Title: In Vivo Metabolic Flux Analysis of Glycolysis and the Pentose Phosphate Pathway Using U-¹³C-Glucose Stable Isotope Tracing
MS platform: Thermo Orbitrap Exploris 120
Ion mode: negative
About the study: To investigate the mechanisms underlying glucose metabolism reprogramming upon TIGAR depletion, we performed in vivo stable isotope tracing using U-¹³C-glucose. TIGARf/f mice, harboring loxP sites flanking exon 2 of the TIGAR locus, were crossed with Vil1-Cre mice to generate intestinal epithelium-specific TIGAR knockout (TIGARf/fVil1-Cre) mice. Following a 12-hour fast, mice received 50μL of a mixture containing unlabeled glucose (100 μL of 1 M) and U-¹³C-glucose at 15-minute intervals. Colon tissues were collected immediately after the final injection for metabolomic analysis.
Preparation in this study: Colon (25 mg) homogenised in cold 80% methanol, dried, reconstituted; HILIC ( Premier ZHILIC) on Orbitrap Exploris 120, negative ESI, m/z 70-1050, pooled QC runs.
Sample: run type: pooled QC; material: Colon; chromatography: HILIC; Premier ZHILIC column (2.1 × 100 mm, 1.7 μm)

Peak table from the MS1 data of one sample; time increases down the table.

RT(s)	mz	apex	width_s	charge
80	598.2230	4.1e4	3	1
80	485.0102	3.7e4	3	-
80	545.0180	3.4e4	3	-
80	549.0381	2.9e4	3	1
80	527.0566	2.8e4	3	-
80	436.0508	2.6e4	3	-
80	501.9822	2.4e4	3	-
80	565.0115	2.3e4	3	-
80	523.9637	2.2e4	3	-
80	504.9901	2.1e4	3	-
80	780.2850	2.0e4	5	1
81	391.0170	9.6e4	4	1
81	469.9996	3.0e4	4	-
81	547.0155	2.8e4	3	1
81	489.0146	2.4e4	3	-
81	511.0484	2.4e4	4	1
81	451.0396	2.3e4	3	-
81	457.0466	2.1e4	3	-
81	571.0192	2.0e4	3	1
81	412.9984	6.1e4	3	1
81	428.9739	3.7e4	4	-
81	397.0241	3.4e4	4	1
81	522.9657	3.1e4	3	-
82	495.0022	2.9e4	3	-
82	469.0010	2.3e4	4	-
82	430.9732	2.0e4	3	-
82	423.2752	4.3e4	11	1
82	397.0030	3.6e4	3	-
83	471.2425	4.3e4	6	1
83	499.3070	3.3e4	6	1
83	394.9815	2.4e4	9	1
83	396.9603	4.4e4	8	1
85	593.3348	5.5e4	14	-
87	594.3386	2.1e4	15	-
89	591.3192	2.8e4	14	-
92	585.3523	2.7e4	3	1
92	417.8725	3.0e4	2	-
92	544.3062	2.2e4	27	1
92	496.8333	3.5e4	2	-
92	512.8071	2.6e4	1	-
92	433.8465	2.6e4	2	-
92	682.7623	2.1e4	1	-
92	518.8240	2.1e4	2	-
92	557.3210	2.0e4	3	1
92	597.7848	2.0e4	1	-
99	396.9600	3.1e4	8	-
103	418.9403	2.5e5	2	-
103	420.9366	2.3e5	2	-
103	421.9350	1.5e5	2	-
103	409.0346	6.9e4	2	1
103	422.9326	6.7e4	2	1
103	550.9823	3.8e4	2	-
103	463.0198	3.7e4	3	1
103	558.1910	3.0e4	2	1
103	425.0121	3.0e4	2	-
103	449.9515	3.0e4	2	-
103	465.8858	2.6e4	2	-
103	491.0375	2.6e4	2	1
103	463.8877	2.2e4	2	-
103	469.0999	2.2e4	6	-
103	447.0421	2.1e4	3	1
103	513.0390	8.9e4	2	1
103	412.0090	3.6e4	2	-
103	464.8871	3.2e4	2	-
103	715.0222	3.0e4	1	1
103	529.0172	3.0e4	2	1
103	699.0459	2.5e4	2	-
103	535.0322	2.4e4	2	-
103	462.8898	2.3e4	2	-
103	427.9865	2.1e4	2	-
103	507.0131	2.1e4	2	1
105	875.3877	2.5e4	12	-
106	401.0277	6.8e4	2	1
106	419.9983	4.8e4	3	-
106	512.0108	3.8e4	2	1
106	419.0004	3.6e4	3	-
106	407.0323	2.9e4	2	1
106	391.0056	2.9e4	3	1
106	420.9959	2.4e4	3	-
106	395.9536	2.1e4	3	-
106	511.0133	2.1e4	2	-
106	423.0086	2.1e4	2	-
106	444.9876	2.5e4	2	1
106	412.9980	2.4e4	3	1
106	397.0230	2.4e4	3	1
106	473.0075	2.3e4	3	1
107	599.0762	2.4e4	2	-
108	441.0889	2.1e5	3	1
108	457.0629	1.2e5	3	1
108	501.0975	7.9e4	2	1
108	517.0750	4.0e4	3	-
108	535.0475	2.8e4	2	-
108	536.0464	2.4e4	2	-
108	583.1013	2.3e4	2	-
108	431.0666	6.2e4	6	1
108	447.0407	5.7e4	6	1
108	529.0440	3.1e4	2	-
108	737.1067	5.9e4	5	1
108	412.0596	5.9e4	6	1
108	507.0669	3.8e4	6	-
